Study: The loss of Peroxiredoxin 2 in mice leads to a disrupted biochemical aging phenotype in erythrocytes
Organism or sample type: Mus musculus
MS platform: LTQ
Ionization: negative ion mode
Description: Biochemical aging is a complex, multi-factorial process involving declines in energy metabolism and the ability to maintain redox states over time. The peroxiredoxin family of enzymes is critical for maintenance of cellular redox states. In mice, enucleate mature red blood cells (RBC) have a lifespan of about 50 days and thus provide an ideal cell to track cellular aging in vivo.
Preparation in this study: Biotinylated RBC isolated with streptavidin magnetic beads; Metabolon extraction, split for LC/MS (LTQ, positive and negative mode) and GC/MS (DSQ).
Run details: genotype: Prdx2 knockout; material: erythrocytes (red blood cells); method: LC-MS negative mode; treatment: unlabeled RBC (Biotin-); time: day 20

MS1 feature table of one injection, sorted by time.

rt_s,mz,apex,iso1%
360,424.4,4.0e3,-
360,455.4,3.7e3,-
360,496.5,3.6e3,-
360,457.3,3.0e3,-
360,643.1,2.5e3,-
360,540.2,1.1e4,-
360,639.7,1.0e4,-
360,400.5,9.6e3,-
360,623.8,5.0e3,-
360,692.3,4.7e3,-
360,706.9,4.3e3,-
360,154.2,4.3e3,-
360,272.3,3.8e3,-
360,678.4,3.6e3,-
360,379.4,3.3e3,-
360,563.6,2.4e3,-
360,306.2,2.3e3,-
361,397.4,1.1e4,-
361,847.1,8.8e3,-
361,653.8,7.5e3,-
361,142.4,6.3e3,-
361,305.3,5.5e3,-
361,849.2,5.0e3,-
361,416.3,4.7e3,-
361,724.3,4.5e3,-
361,655.8,4.5e3,-
361,842.3,3.7e3,-
361,826.4,3.4e3,-
361,752.6,3.4e3,-
361,449.4,3.4e3,-
361,456.4,2.9e3,-
361,549.6,2.6e3,-
361,307.3,2.6e3,-
361,686.9,2.4e3,-
361,398.4,8.7e3,-
361,720.7,8.5e3,-
361,659.6,8.4e3,-
361,464.4,8.2e3,-
361,439.4,6.9e3,-
361,635.7,6.9e3,-
361,512.5,5.2e3,-
361,894.1,4.1e3,-
361,429.4,3.7e3,-
361,881.0,3.6e3,-
361,321.9,3.5e3,-
361,408.7,3.5e3,-
361,428.6,2.7e3,-
362,134.2,1.2e4,-
362,443.0,5.4e3,-
362,708.0,5.3e3,-
362,583.7,5.1e3,-
362,391.8,4.2e3,-
362,140.6,3.8e3,-
362,432.3,3.4e3,-
362,355.7,3.4e3,-
362,246.2,2.8e3,-
362,915.8,2.7e3,-
362,323.4,2.4e3,-
362,705.8,2.3e3,-
362,376.7,1.8e3,-
362,280.5,8.2e3,-
362,907.1,5.8e3,-
362,681.4,5.6e3,-
362,478.3,5.1e3,-
362,665.7,4.4e3,-
362,538.6,4.4e3,-
362,375.7,3.8e3,-
362,593.6,2.8e3,-
362,495.7,2.8e3,-
362,216.3,2.7e3,-
362,734.6,2.7e3,-
362,869.3,2.2e3,-
363,341.4,6.0e3,-
363,693.7,5.9e3,-
363,627.3,3.1e3,-
363,829.7,2.9e3,-
363,438.4,2.8e3,-
363,363.3,1.1e4,-
363,844.2,1.1e4,-
363,846.4,8.7e3,-
363,162.2,7.4e3,-
363,476.5,4.8e3,-
363,237.2,3.8e3,-
363,913.6,3.5e3,-
363,696.5,3.2e3,-
363,535.6,3.0e3,-
363,687.6,2.4e3,-
363,565.7,2.1e3,-
364,278.3,1.4e4,-
364,261.3,1.4e4,-
364,242.6,1.0e4,-
364,372.7,8.7e3,-
364,806.3,8.2e3,-
364,574.6,7.0e3,-
364,328.6,6.2e3,-
364,411.4,5.5e3,-
364,465.7,3.8e3,-
364,897.2,3.2e3,-
364,383.5,3.0e3,-
364,521.4,2.9e3,-
364,336.4,2.1e3,-
364,611.8,2.1e3,-
364,908.0,7.8e3,-
364,694.2,7.0e3,-
364,442.6,6.0e3,-
364,453.4,4.7e3,-
364,203.1,4.7e3,-
364,914.7,4.1e3,-
364,493.1,3.5e3,-
364,466.5,3.4e3,-
364,263.3,2.8e3,-
364,859.6,1.1e4,-
364,695.2,6.3e3,-
364,867.9,6.0e3,-
364,505.4,6.0e3,-
364,710.7,5.9e3,-
364,374.8,5.8e3,-
364,452.4,4.4e3,-
364,399.7,4.2e3,-
364,580.3,3.5e3,-
364,678.3,2.4e3,-
365,396.4,8.1e3,-
365,303.3,6.1e3,-
365,267.4,4.5e3,-
365,891.0,3.5e3,-
365,778.2,2.1e3,-
365,430.5,2.1e3,-
365,540.7,2.0e3,-
365,481.4,8.5e3,-
365,807.3,5.3e3,-
365,795.2,4.3e3,-
365,617.6,4.0e3,-
365,666.3,4.0e3,-
365,358.6,3.8e3,-
365,768.6,3.6e3,-
365,402.2,3.5e3,-
365,414.9,3.5e3,-
365,929.8,3.3e3,-
365,738.3,3.0e3,-
365,349.3,2.7e3,-
365,426.5,2.7e3,-
365,913.3,2.0e3,-
366,212.2,8.5e3,-
366,803.5,7.4e3,-
366,287.3,4.1e3,-
366,616.6,3.5e3,-
366,678.8,3.2e3,-
366,681.9,3.1e3,-
366,377.0,2.7e3,-
366,236.4,2.0e3,-
366,276.5,6.7e3,-
366,270.6,6.6e3,-
366,679.9,6.2e3,-
366,651.8,4.8e3,-
366,587.2,3.4e3,-
366,337.3,3.0e3,-
366,866.5,2.4e3,-
366,380.5,2.3e3,-
366,817.5,1.2e4,-
366,804.9,1.1e4,-
366,264.3,7.0e3,-
366,242.3,6.8e3,-
366,413.1,5.9e3,-
366,660.7,5.1e3,-
366,777.5,4.8e3,-
366,563.7,3.0e3,-
366,905.8,2.9e3,-
366,624.8,2.5e3,-
366,238.2,2.5e3,-
367,381.5,8.4e3,-
367,425.3,6.7e3,-
367,520.6,6.4e3,-
367,916.6,4.3e3,-
367,314.4,4.2e3,-
367,907.6,3.8e3,91
367,433.5,3.8e3,-
367,607.7,3.4e3,-
367,456.6,3.0e3,-
367,733.6,2.9e3,-
367,204.1,2.4e3,-
367,782.4,1.5e3,-
367,837.1,1.4e4,-
367,802.4,8.6e3,-
367,690.8,7.0e3,-
367,209.2,5.3e3,-
367,508.8,4.7e3,-
367,857.1,4.2e3,-
367,779.7,3.9e3,-
367,289.3,3.5e3,-
367,799.4,1.8e3,-
368,714.5,6.7e3,-
368,709.6,6.5e3,-
368,841.9,6.5e3,-
368,393.1,5.6e3,-
368,637.7,5.3e3,-
368,798.0,5.2e3,-
368,478.5,3.5e3,-
368,357.6,3.5e3,-
368,429.5,2.7e3,-
368,304.4,2.3e3,-
